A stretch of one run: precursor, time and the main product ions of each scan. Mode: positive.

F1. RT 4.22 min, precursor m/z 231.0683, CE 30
68.9544 51
111.0441 100
128.0272 64
171.0647 95

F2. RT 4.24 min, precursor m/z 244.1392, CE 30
83.9251 10
92.1029 14
101.0088 27
101.9503 13
119.0189 100
123.0799 10
124.0250 13
130.0704 11
137.0296 24
142.0351 67
160.0453 11
161.0659 94
179.0762 45

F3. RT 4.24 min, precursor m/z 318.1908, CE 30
51.8997 93
79.0027 90
97.0933 87
165.9433 100

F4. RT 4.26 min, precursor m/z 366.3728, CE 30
108.0115 36
124.0372 34
183.9736 40
220.9185 42
284.2943 100
366.3713 91

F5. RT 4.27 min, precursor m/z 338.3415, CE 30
55.9074 22
57.0705 25
69.0705 45
71.0863 26
83.0860 52
97.1015 42
208.0810 25
219.9716 23
247.2409 24
256.2623 83
338.3406 100

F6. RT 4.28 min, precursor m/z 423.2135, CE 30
92.1032 100
112.8702 53
133.1410 54
233.9197 56
423.2113 77

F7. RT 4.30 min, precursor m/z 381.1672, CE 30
70.9045 32
92.1007 49
121.0327 44
205.1381 40
299.3514 39
381.1653 100

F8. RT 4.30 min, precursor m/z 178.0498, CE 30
76.9287 54
118.1221 38
153.9667 100

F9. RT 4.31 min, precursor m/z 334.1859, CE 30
52.6811 62
61.5925 67
71.5814 64
77.7095 81
92.1017 100
116.2075 81
152.9196 98
166.5960 79
267.8927 85

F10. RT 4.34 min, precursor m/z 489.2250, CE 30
59.0612 78
92.1011 53
328.3604 39
440.7089 42
489.2215 100

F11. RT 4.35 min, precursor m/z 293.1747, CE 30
52.0192 16
52.0799 18
92.1039 26
101.0603 34
177.9713 21
181.0489 21
293.1729 100

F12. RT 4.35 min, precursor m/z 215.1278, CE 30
67.9118 48
86.9567 64
92.1018 100
97.0653 58
171.0594 60
215.1256 89

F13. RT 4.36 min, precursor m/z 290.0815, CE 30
92.1029 6
139.1117 2
145.9666 7
163.9771 3
169.0863 5
169.9671 4
187.9773 27
205.9876 100
246.0188 15
248.0343 8

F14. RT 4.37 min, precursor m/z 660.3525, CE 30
92.1026 60
102.8674 24
135.0806 100
209.1160 33
280.9121 27
300.1194 28
301.7532 27
354.2161 27

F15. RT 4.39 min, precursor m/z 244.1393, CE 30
90.0810 9
92.1035 27
101.0088 31
101.9503 15
119.0191 100
137.0295 29
142.0347 50
160.0454 22
161.0658 93
179.0767 48
179.9585 9

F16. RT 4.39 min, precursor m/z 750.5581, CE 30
88.1127 100
92.1045 37
402.6829 30
483.4500 31

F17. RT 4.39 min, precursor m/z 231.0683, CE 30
78.9330 67
133.0884 63
146.9743 100
171.0654 86

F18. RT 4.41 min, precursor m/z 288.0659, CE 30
60.9954 9
106.0866 16
178.1375 10
185.9841 12
187.9779 17
203.9931 28
205.9875 100
246.0182 19
283.2608 11

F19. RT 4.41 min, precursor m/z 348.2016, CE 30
59.0615 62
70.9069 56
78.9367 64
92.1044 100
123.0805 83
169.0853 80
218.1756 75
320.8222 71

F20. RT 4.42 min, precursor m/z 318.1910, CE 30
64.2651 67
97.3544 75
119.4872 100

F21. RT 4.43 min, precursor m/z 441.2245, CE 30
58.4624 17
66.9077 18
108.2712 19
118.8943 19
137.6850 20
380.4767 22
441.2303 100

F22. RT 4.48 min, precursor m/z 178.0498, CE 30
58.9645 61
59.9263 56
92.1017 100

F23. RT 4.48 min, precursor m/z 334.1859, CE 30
52.8187 76
53.9886 86
56.5239 92
63.0219 100
87.0617 99
92.4287 93

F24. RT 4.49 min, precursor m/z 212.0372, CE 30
92.1037 49
117.8483 35
128.9643 46
146.9741 100
169.9903 89

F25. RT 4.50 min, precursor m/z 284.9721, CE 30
51.0557 52
78.8848 54
120.9667 100

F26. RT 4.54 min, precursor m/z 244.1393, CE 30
92.1047 29
97.8748 7
101.0088 31
101.9500 18
106.1354 8
109.0531 7
111.0793 8
119.0190 99
123.0802 9
137.0295 35
142.0351 59
150.1682 8
160.0459 18
161.0658 100
179.0755 49

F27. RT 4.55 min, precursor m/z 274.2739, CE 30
53.9104 11
92.1023 13
123.8713 11
274.2729 100

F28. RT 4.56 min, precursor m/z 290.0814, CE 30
92.1024 3
127.0756 2
127.9560 2
145.9666 3
163.9769 4
169.0860 7
169.9662 4
187.9769 23
205.9875 100
246.0190 13
248.0344 5

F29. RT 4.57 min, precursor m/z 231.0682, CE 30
55.6168 60
75.5483 65
111.0445 65
117.8170 65
146.9740 62
171.0646 100

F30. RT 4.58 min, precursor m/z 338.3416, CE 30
57.0707 25
69.0705 20
81.0704 16
92.1055 23
97.1018 22
100.0762 25
105.0567 16
192.0607 15
256.2627 56
303.3050 15
338.3399 100

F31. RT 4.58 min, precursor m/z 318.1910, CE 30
51.0282 57
54.9636 69
199.0327 100
214.1884 88
231.1387 87

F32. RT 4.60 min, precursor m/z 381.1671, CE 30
56.9987 25
68.9853 23
92.1011 39
109.9509 26
112.0639 27
156.0272 27
320.2602 31
381.1649 100

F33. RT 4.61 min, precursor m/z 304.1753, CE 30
68.0707 58
79.0565 65
91.0548 100
252.0656 66

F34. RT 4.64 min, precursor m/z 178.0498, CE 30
92.1055 71
153.9671 100

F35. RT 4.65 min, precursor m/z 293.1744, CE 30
71.0418 26
92.9470 27
101.0602 41
196.0349 30
237.1121 53
267.7711 27
270.7716 29
293.1739 100

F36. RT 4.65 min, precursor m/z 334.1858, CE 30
63.0072 53
92.1015 100
92.1064 79
97.0655 75

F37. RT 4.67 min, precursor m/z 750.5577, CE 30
88.1126 100
92.1007 67
92.1059 44
153.8835 28
643.6363 35
701.1532 33

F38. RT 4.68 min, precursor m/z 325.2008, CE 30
202.8667 18
247.1261 20
264.1474 20
284.2944 100

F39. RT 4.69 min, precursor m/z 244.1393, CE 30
55.0039 7
56.0369 8
92.1035 11
101.0088 30
101.9499 12
105.9513 8
114.8547 9
119.0190 100
137.0294 42
142.0348 75
160.0452 20
161.0659 98
179.0762 50
182.1971 9
183.9521 9

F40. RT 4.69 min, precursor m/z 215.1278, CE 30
92.1029 74
98.9845 100
109.1011 83
123.0802 89
215.1262 87

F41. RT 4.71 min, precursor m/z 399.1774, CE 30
57.0704 15
99.9867 14
109.8712 14
276.2190 14
284.2870 17
399.1751 100

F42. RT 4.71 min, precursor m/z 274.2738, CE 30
92.1016 22
132.9675 14
174.8605 16
215.7668 14
274.2728 100

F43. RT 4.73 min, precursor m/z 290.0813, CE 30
92.1052 2
145.9664 4
163.9771 4
169.0855 6
169.9666 3
187.9769 22
205.9876 100
246.0189 11
248.0352 8

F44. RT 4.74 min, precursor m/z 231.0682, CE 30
50.3838 55
50.8503 63
52.2948 64
64.7150 64
68.1079 76
74.5864 81
80.8844 70
90.7696 78
106.3168 88
132.6996 100

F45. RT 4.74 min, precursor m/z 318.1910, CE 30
66.0600 99
96.0439 100
191.9176 90
222.7586 85

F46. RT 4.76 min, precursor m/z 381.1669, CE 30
68.9441 39
85.8768 37
92.1040 99
143.1529 50
381.1660 100

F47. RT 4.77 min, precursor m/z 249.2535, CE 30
86.0971 3
118.1228 38
132.1383 100

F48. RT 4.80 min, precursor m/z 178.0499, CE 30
53.9427 29
64.0797 31
76.9287 37
77.9234 30
79.9696 31
92.1036 38
135.9567 85
153.9669 100
153.9792 39

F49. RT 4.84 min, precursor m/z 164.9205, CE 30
95.0860 12
109.1019 15
141.1488 12
142.0351 25
164.9199 100

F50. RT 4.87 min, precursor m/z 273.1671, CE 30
92.1048 12
107.0943 12
122.1350 11
212.1606 11
273.1663 100

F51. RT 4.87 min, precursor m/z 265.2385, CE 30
92.0919 11
92.1031 20
115.8665 11
121.0167 17
137.0950 12
139.8253 11
149.0231 31
163.0180 100
163.0632 13
181.0286 86
191.1546 21

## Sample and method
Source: Homo sapiens
Instrument: Thermo Q Exactive Orbitrap
Study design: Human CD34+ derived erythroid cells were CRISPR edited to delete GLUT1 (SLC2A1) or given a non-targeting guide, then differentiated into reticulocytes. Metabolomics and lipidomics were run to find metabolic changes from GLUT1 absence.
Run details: material: cultured CD34+-derived reticulocytes; extract: MeOH:MeCN:H2O (5:3:2); method: lipidomics, positive mode
Project: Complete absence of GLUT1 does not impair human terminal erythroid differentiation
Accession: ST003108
